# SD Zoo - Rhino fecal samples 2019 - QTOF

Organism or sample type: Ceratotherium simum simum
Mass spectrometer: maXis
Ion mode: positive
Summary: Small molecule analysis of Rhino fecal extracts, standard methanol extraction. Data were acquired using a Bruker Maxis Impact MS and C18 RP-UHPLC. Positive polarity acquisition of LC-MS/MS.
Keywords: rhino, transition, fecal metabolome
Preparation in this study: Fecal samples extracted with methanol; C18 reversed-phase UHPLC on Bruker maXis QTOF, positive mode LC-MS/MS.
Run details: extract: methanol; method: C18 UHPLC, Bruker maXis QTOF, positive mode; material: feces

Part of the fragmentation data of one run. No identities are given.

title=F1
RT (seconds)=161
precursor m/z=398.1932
mz: 84.080, int: 3
mz: 95.060, int: 4
mz: 110.069, int: 6
mz: 177.047, int: 3
mz: 244.149, int: 3
mz: 307.159, int: 3
mz: 308.196, int: 3
mz: 316.166, int: 18
mz: 317.153, int: 7
mz: 318.177, int: 6
mz: 334.175, int: 33
mz: 335.178, int: 10
mz: 337.177, int: 3
mz: 352.188, int: 100
mz: 353.188, int: 18
mz: 354.200, int: 10
mz: 380.180, int: 3
mz: 398.193, int: 55
//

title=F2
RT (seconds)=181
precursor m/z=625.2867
mz: 140.072, int: 4
mz: 148.077, int: 3
mz: 164.071, int: 2
mz: 182.082, int: 4
mz: 287.140, int: 7
mz: 393.972, int: 3
mz: 413.977, int: 2
mz: 455.987, int: 3
mz: 475.995, int: 3
mz: 477.989, int: 6
mz: 540.007, int: 13
mz: 541.008, int: 3
mz: 558.017, int: 4
mz: 622.029, int: 100
mz: 623.033, int: 25
//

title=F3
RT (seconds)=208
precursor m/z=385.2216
mz: 97.066, int: 6
mz: 97.103, int: 6
mz: 101.061, int: 6
mz: 123.042, int: 9
mz: 148.075, int: 5
mz: 155.077, int: 6
mz: 202.222, int: 5
mz: 209.073, int: 5
mz: 230.116, int: 6
mz: 240.159, int: 7
mz: 258.161, int: 5
mz: 279.137, int: 5
mz: 331.095, int: 6
mz: 367.173, int: 6
mz: 369.243, int: 10
mz: 383.162, int: 6
mz: 383.204, int: 27
mz: 385.222, int: 100
//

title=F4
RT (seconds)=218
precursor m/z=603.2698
mz: 140.069, int: 5
mz: 167.068, int: 7
mz: 172.135, int: 4
mz: 180.100, int: 5
mz: 227.060, int: 21
mz: 245.072, int: 39
mz: 263.082, int: 48
mz: 264.082, int: 7
mz: 305.074, int: 5
mz: 330.051, int: 4
mz: 364.185, int: 4
mz: 415.164, int: 100
mz: 416.165, int: 23
mz: 417.167, int: 5
mz: 419.172, int: 4
mz: 433.171, int: 5
mz: 601.191, int: 5
mz: 601.300, int: 5
//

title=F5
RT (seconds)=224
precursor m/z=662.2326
mz: 249.092, int: 3
mz: 253.087, int: 3
mz: 267.103, int: 21
mz: 268.105, int: 4
mz: 285.113, int: 3
mz: 295.097, int: 100
mz: 296.101, int: 21
mz: 297.104, int: 3
mz: 313.108, int: 12
mz: 314.113, int: 3
//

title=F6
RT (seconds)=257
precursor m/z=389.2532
mz: 97.067, int: 5
mz: 107.088, int: 9
mz: 119.086, int: 8
mz: 123.081, int: 6
mz: 131.055, int: 5
mz: 133.102, int: 4
mz: 159.118, int: 7
mz: 161.061, int: 7
mz: 173.098, int: 5
mz: 195.082, int: 7
mz: 201.042, int: 4
mz: 208.106, int: 4
mz: 213.166, int: 6
mz: 226.068, int: 5
mz: 333.218, int: 5
mz: 372.275, int: 6
mz: 387.242, int: 5
mz: 389.251, int: 100
//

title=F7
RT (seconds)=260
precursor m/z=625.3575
mz: 393.973, int: 3
mz: 413.978, int: 2
mz: 415.974, int: 3
mz: 455.990, int: 3
mz: 475.994, int: 2
mz: 477.989, int: 6
mz: 540.006, int: 15
mz: 541.010, int: 3
mz: 558.017, int: 5
mz: 622.029, int: 100
mz: 623.032, int: 21
//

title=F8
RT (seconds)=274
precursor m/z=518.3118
mz: 84.082, int: 2
mz: 101.059, int: 3
mz: 147.114, int: 2
mz: 181.082, int: 2
mz: 183.114, int: 2
mz: 246.116, int: 3
mz: 326.169, int: 2
mz: 367.181, int: 2
mz: 382.241, int: 7
mz: 383.247, int: 2
mz: 400.247, int: 11
mz: 401.247, int: 2
mz: 418.265, int: 4
mz: 419.269, int: 2
mz: 515.309, int: 2
mz: 515.396, int: 2
mz: 516.291, int: 2
mz: 518.312, int: 100
//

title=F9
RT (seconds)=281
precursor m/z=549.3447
mz: 84.082, int: 11
mz: 123.041, int: 7
mz: 145.102, int: 5
mz: 201.127, int: 5
mz: 253.142, int: 5
mz: 299.177, int: 55
mz: 300.185, int: 100
mz: 301.188, int: 32
mz: 354.248, int: 5
mz: 382.237, int: 16
mz: 424.259, int: 15
mz: 425.267, int: 14
mz: 426.276, int: 27
mz: 483.328, int: 10
mz: 501.335, int: 5
mz: 546.365, int: 6
mz: 547.341, int: 25
mz: 549.345, int: 37
//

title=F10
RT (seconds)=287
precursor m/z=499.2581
mz: 251.097, int: 8
mz: 267.120, int: 2
mz: 269.106, int: 43
mz: 270.109, int: 6
mz: 287.117, int: 67
mz: 288.122, int: 8
mz: 305.128, int: 100
mz: 306.131, int: 15
mz: 307.134, int: 2
mz: 323.140, int: 9
mz: 499.256, int: 13
//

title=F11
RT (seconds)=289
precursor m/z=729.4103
mz: 269.107, int: 12
mz: 287.118, int: 14
mz: 288.122, int: 2
mz: 305.128, int: 55
mz: 306.134, int: 7
mz: 323.139, int: 7
mz: 324.148, int: 2
mz: 351.194, int: 2
mz: 365.192, int: 2
mz: 385.175, int: 2
mz: 499.258, int: 100
mz: 500.259, int: 22
mz: 501.261, int: 5
mz: 517.273, int: 3
mz: 518.271, int: 2
mz: 727.433, int: 2
//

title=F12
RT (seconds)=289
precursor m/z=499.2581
mz: 123.042, int: 4
mz: 213.085, int: 3
mz: 251.095, int: 11
mz: 252.104, int: 4
mz: 257.106, int: 4
mz: 267.120, int: 4
mz: 269.107, int: 39
mz: 270.110, int: 7
mz: 287.118, int: 69
mz: 288.122, int: 9
mz: 305.127, int: 100
mz: 306.129, int: 7
mz: 307.120, int: 5
mz: 323.144, int: 9
mz: 386.266, int: 12
mz: 404.281, int: 6
mz: 497.268, int: 5
mz: 499.256, int: 16
//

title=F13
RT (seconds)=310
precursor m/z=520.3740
mz: 121.102, int: 1
mz: 124.048, int: 1
mz: 126.102, int: 1
mz: 133.101, int: 1
mz: 187.075, int: 2
mz: 187.988, int: 1
mz: 188.072, int: 1
mz: 191.151, int: 1
mz: 208.122, int: 1
mz: 482.328, int: 1
mz: 500.339, int: 9
mz: 501.284, int: 1
mz: 501.340, int: 2
mz: 502.325, int: 1
mz: 503.306, int: 1
mz: 517.336, int: 1
mz: 518.351, int: 21
mz: 520.373, int: 100
//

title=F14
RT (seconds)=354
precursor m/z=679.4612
mz: 137.060, int: 3
mz: 181.086, int: 5
mz: 195.138, int: 4
mz: 261.219, int: 10
mz: 349.213, int: 4
mz: 367.168, int: 3
mz: 437.193, int: 11
mz: 659.373, int: 4
mz: 663.395, int: 3
mz: 676.398, int: 5
mz: 677.403, int: 9
mz: 679.459, int: 100
//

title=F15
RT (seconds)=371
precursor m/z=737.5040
mz: 195.099, int: 4
mz: 255.125, int: 4
mz: 317.211, int: 5
mz: 383.195, int: 6
mz: 735.376, int: 4
mz: 735.489, int: 5
mz: 737.506, int: 100
//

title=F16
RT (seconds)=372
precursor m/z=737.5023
mz: 123.044, int: 7
mz: 149.095, int: 5
mz: 255.113, int: 3
mz: 309.129, int: 3
mz: 377.227, int: 5
mz: 425.216, int: 4
mz: 437.190, int: 3
mz: 441.218, int: 3
mz: 735.382, int: 3
mz: 735.470, int: 6
mz: 737.504, int: 100
//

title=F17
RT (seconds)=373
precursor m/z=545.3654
mz: 97.067, int: 3
mz: 155.106, int: 2
mz: 181.086, int: 3
mz: 193.087, int: 3
mz: 198.974, int: 3
mz: 237.114, int: 3
mz: 255.013, int: 2
mz: 317.213, int: 3
mz: 355.179, int: 3
mz: 503.100, int: 2
mz: 503.318, int: 5
mz: 514.255, int: 3
mz: 542.251, int: 2
mz: 543.262, int: 3
mz: 543.312, int: 4
mz: 543.363, int: 6
mz: 545.367, int: 100
//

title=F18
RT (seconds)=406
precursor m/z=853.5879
mz: 123.047, int: 7
mz: 221.115, int: 6
mz: 249.113, int: 5
mz: 311.147, int: 5
mz: 455.220, int: 6
mz: 853.593, int: 100
//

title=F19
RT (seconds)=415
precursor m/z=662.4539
mz: 123.081, int: 7
mz: 153.092, int: 8
mz: 235.092, int: 7
mz: 237.113, int: 8
mz: 319.220, int: 7
mz: 325.160, int: 10
mz: 659.445, int: 13
mz: 660.454, int: 9
mz: 662.456, int: 100
//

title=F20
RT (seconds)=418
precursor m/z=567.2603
mz: 139.076, int: 2
mz: 209.078, int: 2
mz: 237.110, int: 3
mz: 251.124, int: 2
mz: 323.146, int: 2
mz: 479.206, int: 2
mz: 493.244, int: 2
mz: 506.236, int: 3
mz: 521.258, int: 3
mz: 523.282, int: 8
mz: 524.283, int: 2
mz: 537.248, int: 2
mz: 539.269, int: 4
mz: 540.270, int: 3
mz: 549.244, int: 3
mz: 565.245, int: 100
mz: 565.373, int: 3
mz: 567.261, int: 67
//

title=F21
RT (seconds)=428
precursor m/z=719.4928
mz: 107.084, int: 3
mz: 135.044, int: 2
mz: 283.115, int: 2
mz: 345.238, int: 2
mz: 423.257, int: 2
mz: 717.394, int: 3
mz: 717.453, int: 9
mz: 717.957, int: 12
mz: 719.493, int: 100
//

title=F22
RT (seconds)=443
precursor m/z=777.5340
mz: 195.104, int: 3
mz: 237.110, int: 3
mz: 311.146, int: 2
mz: 327.133, int: 2
mz: 777.536, int: 100
//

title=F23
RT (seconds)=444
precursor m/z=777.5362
mz: 343.225, int: 2
mz: 774.519, int: 2
mz: 777.538, int: 100
//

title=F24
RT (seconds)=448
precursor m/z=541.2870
mz: 123.040, int: 6
mz: 123.080, int: 4
mz: 123.116, int: 5
mz: 181.083, int: 5
mz: 235.093, int: 5
mz: 237.111, int: 12
mz: 279.115, int: 5
mz: 283.262, int: 15
mz: 323.180, int: 5
mz: 340.322, int: 29
mz: 341.328, int: 6
mz: 479.287, int: 5
mz: 497.283, int: 5
mz: 512.244, int: 5
mz: 539.270, int: 8
mz: 539.339, int: 6
mz: 539.402, int: 5
mz: 541.282, int: 100
//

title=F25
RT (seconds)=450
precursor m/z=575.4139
mz: 123.043, int: 4
mz: 125.020, int: 2
mz: 535.274, int: 16
mz: 536.277, int: 2
mz: 573.302, int: 3
mz: 575.414, int: 100
//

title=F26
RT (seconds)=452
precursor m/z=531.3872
mz: 179.109, int: 2
mz: 191.069, int: 3
mz: 195.101, int: 2
mz: 197.079, int: 3
mz: 475.299, int: 2
mz: 531.389, int: 100
//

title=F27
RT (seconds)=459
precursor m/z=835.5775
mz: 123.044, int: 4
mz: 179.103, int: 3
mz: 835.575, int: 100
//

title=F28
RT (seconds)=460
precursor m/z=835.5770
mz: 123.043, int: 2
mz: 197.079, int: 1
mz: 253.136, int: 2
mz: 307.154, int: 2
mz: 369.197, int: 1
mz: 835.576, int: 100
//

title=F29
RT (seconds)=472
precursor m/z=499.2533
mz: 123.041, int: 38
mz: 137.057, int: 55
mz: 139.075, int: 58
mz: 164.925, int: 29
mz: 179.069, int: 36
mz: 179.105, int: 46
mz: 193.084, int: 35
mz: 195.099, int: 47
mz: 237.111, int: 100
mz: 251.127, int: 39
mz: 253.103, int: 32
mz: 267.124, int: 39
mz: 295.153, int: 64
mz: 309.170, int: 29
mz: 323.152, int: 32
mz: 497.237, int: 30
mz: 497.285, int: 37
mz: 497.356, int: 49
//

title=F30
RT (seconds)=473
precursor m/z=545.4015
mz: 123.044, int: 8
mz: 177.091, int: 4
mz: 209.082, int: 10
mz: 237.109, int: 6
mz: 545.403, int: 100
//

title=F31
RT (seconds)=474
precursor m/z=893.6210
mz: 137.058, int: 2
mz: 209.082, int: 3
mz: 237.113, int: 2
mz: 573.247, int: 2
mz: 891.576, int: 2
mz: 893.620, int: 100
//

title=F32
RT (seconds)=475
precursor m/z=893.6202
mz: 123.040, int: 2
mz: 197.080, int: 3
mz: 419.182, int: 2
mz: 893.620, int: 100
//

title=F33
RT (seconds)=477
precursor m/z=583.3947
mz: 151.067, int: 7
mz: 179.064, int: 6
mz: 181.084, int: 6
mz: 191.066, int: 7
mz: 197.080, int: 6
mz: 209.082, int: 6
mz: 235.138, int: 6
mz: 237.112, int: 13
mz: 291.195, int: 4
mz: 295.153, int: 6
mz: 319.196, int: 4
mz: 325.162, int: 6
mz: 581.252, int: 5
mz: 583.393, int: 100
//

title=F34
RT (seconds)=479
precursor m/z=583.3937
mz: 123.041, int: 6
mz: 137.058, int: 5
mz: 179.067, int: 5
mz: 181.084, int: 5
mz: 251.122, int: 5
mz: 323.145, int: 5
mz: 341.167, int: 5
mz: 581.235, int: 6
mz: 581.315, int: 6
mz: 583.395, int: 100
//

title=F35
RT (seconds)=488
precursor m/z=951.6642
mz: 139.081, int: 2
mz: 951.661, int: 100
//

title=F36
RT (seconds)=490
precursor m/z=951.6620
mz: 123.083, int: 3
mz: 951.663, int: 100
//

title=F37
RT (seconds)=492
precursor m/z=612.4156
mz: 123.041, int: 9
mz: 193.082, int: 5
mz: 195.105, int: 10
mz: 209.076, int: 7
mz: 237.109, int: 10
mz: 251.125, int: 5
mz: 267.120, int: 5
mz: 323.149, int: 11
mz: 325.166, int: 6
mz: 349.134, int: 6
mz: 353.188, int: 5
mz: 539.243, int: 12
mz: 612.417, int: 100
//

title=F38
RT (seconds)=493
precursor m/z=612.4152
mz: 123.046, int: 5
mz: 165.053, int: 6
mz: 179.066, int: 8
mz: 181.085, int: 5
mz: 195.099, int: 7
mz: 209.076, int: 4
mz: 209.105, int: 6
mz: 251.127, int: 8
mz: 283.116, int: 5
mz: 309.133, int: 8
mz: 323.148, int: 5
mz: 332.987, int: 4
mz: 351.183, int: 5
mz: 539.236, int: 6
mz: 612.412, int: 100
//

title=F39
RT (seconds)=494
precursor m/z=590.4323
mz: 137.057, int: 28
mz: 195.099, int: 22
mz: 305.140, int: 20
mz: 329.157, int: 20
mz: 459.221, int: 24
mz: 460.225, int: 29
mz: 505.225, int: 27
mz: 533.257, int: 100
mz: 534.258, int: 28
mz: 567.299, int: 17
mz: 587.541, int: 20
//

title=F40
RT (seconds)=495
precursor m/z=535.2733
mz: 80.948, int: 5
mz: 101.061, int: 4
mz: 123.043, int: 8
mz: 181.084, int: 12
mz: 197.081, int: 6
mz: 198.086, int: 5
mz: 237.114, int: 6
mz: 295.149, int: 8
mz: 329.101, int: 4
mz: 367.171, int: 4
mz: 373.208, int: 5
mz: 507.271, int: 7
mz: 533.382, int: 4
mz: 535.272, int: 100
//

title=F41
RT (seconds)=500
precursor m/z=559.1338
mz: 123.042, int: 9
mz: 179.068, int: 8
mz: 181.086, int: 8
mz: 195.100, int: 8
mz: 197.077, int: 6
mz: 209.078, int: 6
mz: 223.063, int: 9
mz: 223.091, int: 4
mz: 237.111, int: 7
mz: 249.115, int: 5
mz: 253.102, int: 5
mz: 295.152, int: 7
mz: 301.043, int: 4
mz: 301.211, int: 5
mz: 309.170, int: 4
mz: 557.371, int: 4
mz: 557.443, int: 4
mz: 559.132, int: 100
//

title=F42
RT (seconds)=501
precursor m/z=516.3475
mz: 123.042, int: 15
mz: 137.059, int: 5
mz: 165.049, int: 5
mz: 179.067, int: 4
mz: 181.082, int: 6
mz: 195.100, int: 6
mz: 197.079, int: 9
mz: 237.111, int: 15
mz: 295.152, int: 7
mz: 513.268, int: 5
mz: 516.345, int: 100
//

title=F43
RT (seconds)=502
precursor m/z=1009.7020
mz: 123.043, int: 4
mz: 407.212, int: 3
mz: 1009.700, int: 100
//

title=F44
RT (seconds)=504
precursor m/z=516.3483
mz: 97.065, int: 5
mz: 113.063, int: 5
mz: 121.064, int: 9
mz: 123.042, int: 6
mz: 181.087, int: 9
mz: 197.084, int: 5
mz: 237.120, int: 7
mz: 251.129, int: 5
mz: 271.117, int: 5
mz: 335.155, int: 5
mz: 497.246, int: 5
mz: 516.345, int: 100
//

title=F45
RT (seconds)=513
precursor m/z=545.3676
mz: 181.083, int: 4
mz: 195.099, int: 5
mz: 209.076, int: 4
mz: 271.121, int: 4
mz: 487.374, int: 3
mz: 524.337, int: 5
mz: 543.299, int: 4
mz: 543.355, int: 3
mz: 543.404, int: 5
mz: 545.370, int: 100
//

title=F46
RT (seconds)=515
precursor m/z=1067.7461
mz: 123.043, int: 5
mz: 323.151, int: 5
mz: 1067.747, int: 100
//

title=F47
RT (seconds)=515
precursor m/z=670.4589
mz: 123.085, int: 4
mz: 123.118, int: 4
mz: 137.057, int: 5
mz: 179.068, int: 7
mz: 181.086, int: 5
mz: 193.087, int: 7
mz: 197.077, int: 4
mz: 235.131, int: 5
mz: 237.109, int: 5
mz: 267.124, int: 6
mz: 293.135, int: 4
mz: 319.159, int: 4
mz: 325.159, int: 6
mz: 670.456, int: 100
//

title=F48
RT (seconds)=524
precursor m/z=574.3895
mz: 123.042, int: 7
mz: 139.078, int: 4
mz: 153.054, int: 4
mz: 181.084, int: 4
mz: 184.890, int: 4
mz: 195.100, int: 4
mz: 197.078, int: 7
mz: 209.081, int: 3
mz: 223.099, int: 4
mz: 237.111, int: 8
mz: 239.125, int: 4
mz: 253.107, int: 4
mz: 271.117, int: 3
mz: 295.153, int: 5
mz: 323.147, int: 4
mz: 327.142, int: 4
mz: 329.162, int: 4
mz: 574.389, int: 100
//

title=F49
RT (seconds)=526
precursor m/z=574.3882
mz: 115.077, int: 2
mz: 123.041, int: 8
mz: 123.081, int: 5
mz: 137.058, int: 3
mz: 181.086, int: 8
mz: 209.081, int: 3
mz: 223.098, int: 3
mz: 235.131, int: 4
mz: 237.114, int: 3
mz: 251.087, int: 2
mz: 281.134, int: 2
mz: 295.152, int: 3
mz: 517.375, int: 2
mz: 574.387, int: 100
//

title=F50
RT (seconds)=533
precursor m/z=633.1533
mz: 123.042, int: 8
mz: 137.059, int: 4
mz: 196.104, int: 3
mz: 197.076, int: 4
mz: 221.122, int: 3
mz: 235.137, int: 4
mz: 237.113, int: 3
mz: 253.144, int: 4
mz: 301.061, int: 3
mz: 329.248, int: 3
mz: 341.162, int: 4
mz: 351.179, int: 3
mz: 355.073, int: 3
mz: 357.068, int: 5
mz: 367.189, int: 3
mz: 573.446, int: 3
mz: 631.346, int: 3
mz: 633.153, int: 100
//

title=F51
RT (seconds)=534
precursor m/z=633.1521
mz: 123.041, int: 3
mz: 137.057, int: 2
mz: 181.083, int: 4
mz: 197.081, int: 3
mz: 223.065, int: 2
mz: 237.109, int: 3
mz: 295.115, int: 2
mz: 295.153, int: 3
mz: 299.063, int: 4
mz: 301.061, int: 3
mz: 309.173, int: 3
mz: 311.147, int: 3
mz: 329.248, int: 3
mz: 342.032, int: 3
mz: 351.179, int: 3
mz: 357.070, int: 5
mz: 358.068, int: 4
mz: 633.151, int: 100
//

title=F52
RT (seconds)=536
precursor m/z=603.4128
mz: 123.042, int: 3
mz: 123.085, int: 2
mz: 137.059, int: 3
mz: 139.076, int: 3
mz: 181.084, int: 2
mz: 195.099, int: 2
mz: 197.078, int: 3
mz: 212.101, int: 2
mz: 223.095, int: 3
mz: 237.110, int: 4
mz: 253.147, int: 2
mz: 267.119, int: 2
mz: 311.148, int: 2
mz: 325.160, int: 3
mz: 349.160, int: 2
mz: 582.392, int: 2
mz: 601.474, int: 3
mz: 603.410, int: 100
//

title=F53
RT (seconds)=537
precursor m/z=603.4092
mz: 123.040, int: 4
mz: 137.057, int: 3
mz: 139.078, int: 3
mz: 181.086, int: 2
mz: 193.082, int: 2
mz: 197.080, int: 3
mz: 223.093, int: 3
mz: 237.111, int: 4
mz: 253.142, int: 4
mz: 283.116, int: 2
mz: 285.128, int: 2
mz: 325.162, int: 2
mz: 341.162, int: 3
mz: 345.157, int: 2
mz: 431.347, int: 2
mz: 600.353, int: 2
mz: 601.463, int: 5
mz: 603.410, int: 100
//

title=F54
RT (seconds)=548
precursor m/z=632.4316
mz: 123.042, int: 4
mz: 137.056, int: 4
mz: 151.074, int: 3
mz: 179.107, int: 2
mz: 195.100, int: 3
mz: 197.079, int: 3
mz: 235.133, int: 2
mz: 237.111, int: 6
mz: 251.128, int: 4
mz: 293.174, int: 4
mz: 295.155, int: 5
mz: 311.149, int: 4
mz: 313.164, int: 3
mz: 329.157, int: 4
mz: 341.167, int: 2
mz: 611.406, int: 2
mz: 629.474, int: 3
mz: 632.431, int: 100
//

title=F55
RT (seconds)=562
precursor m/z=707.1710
mz: 123.044, int: 5
mz: 184.890, int: 3
mz: 195.101, int: 3
mz: 237.110, int: 4
mz: 271.117, int: 3
mz: 285.014, int: 3
mz: 293.178, int: 3
mz: 295.158, int: 3
mz: 311.145, int: 2
mz: 313.161, int: 2
mz: 329.152, int: 3
mz: 355.069, int: 6
mz: 356.074, int: 3
mz: 357.070, int: 3
mz: 399.202, int: 3
mz: 431.090, int: 2
mz: 705.392, int: 4
mz: 707.172, int: 100
//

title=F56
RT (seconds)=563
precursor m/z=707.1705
mz: 181.085, int: 2
mz: 195.101, int: 2
mz: 197.082, int: 2
mz: 209.076, int: 1
mz: 251.125, int: 2
mz: 287.010, int: 1
mz: 295.153, int: 1
mz: 299.066, int: 2
mz: 309.169, int: 1
mz: 311.150, int: 3
mz: 327.144, int: 2
mz: 355.073, int: 4
mz: 356.075, int: 2
mz: 357.070, int: 2
mz: 361.030, int: 2
mz: 407.200, int: 2
mz: 705.374, int: 2
mz: 707.172, int: 100
//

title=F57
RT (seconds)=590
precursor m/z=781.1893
mz: 123.044, int: 4
mz: 137.059, int: 4
mz: 193.086, int: 3
mz: 255.119, int: 3
mz: 299.064, int: 3
mz: 351.183, int: 2
mz: 355.074, int: 5
mz: 356.072, int: 3
mz: 357.071, int: 5
mz: 358.072, int: 3
mz: 359.024, int: 3
mz: 369.184, int: 3
mz: 373.100, int: 3
mz: 381.186, int: 3
mz: 423.240, int: 3
mz: 427.233, int: 2
mz: 439.230, int: 2
mz: 781.191, int: 100
//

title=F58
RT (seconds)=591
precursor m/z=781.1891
mz: 137.058, int: 5
mz: 197.078, int: 3
mz: 209.081, int: 5
mz: 211.094, int: 3
mz: 223.068, int: 4
mz: 237.112, int: 4
mz: 267.085, int: 3
mz: 267.121, int: 4
mz: 311.148, int: 3
mz: 311.188, int: 3
mz: 355.069, int: 3
mz: 356.070, int: 3
mz: 357.070, int: 7
mz: 371.102, int: 3
mz: 423.198, int: 3
mz: 425.216, int: 4
mz: 779.433, int: 3
mz: 781.191, int: 100
//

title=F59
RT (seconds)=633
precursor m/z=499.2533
mz: 123.043, int: 100
mz: 137.057, int: 27
mz: 179.069, int: 53
mz: 181.086, int: 59
mz: 193.084, int: 22
mz: 195.100, int: 58
mz: 197.080, int: 40
mz: 209.078, int: 26
mz: 223.094, int: 30
mz: 235.133, int: 42
mz: 237.110, int: 67
mz: 251.128, int: 37
mz: 253.106, int: 20
mz: 295.154, int: 46
mz: 309.173, int: 24
mz: 311.146, int: 25
mz: 369.191, int: 25
mz: 497.242, int: 20
//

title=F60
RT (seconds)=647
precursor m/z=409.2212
mz: 123.041, int: 21
mz: 177.086, int: 18
mz: 179.069, int: 91
mz: 179.105, int: 27
mz: 181.083, int: 24
mz: 193.084, int: 22
mz: 195.101, int: 28
mz: 223.097, int: 31
mz: 237.111, int: 100
mz: 277.141, int: 21
mz: 291.155, int: 22
mz: 293.135, int: 28
mz: 295.151, int: 30
mz: 349.160, int: 22
mz: 351.181, int: 57
mz: 407.201, int: 28
mz: 407.244, int: 22
mz: 409.217, int: 49
//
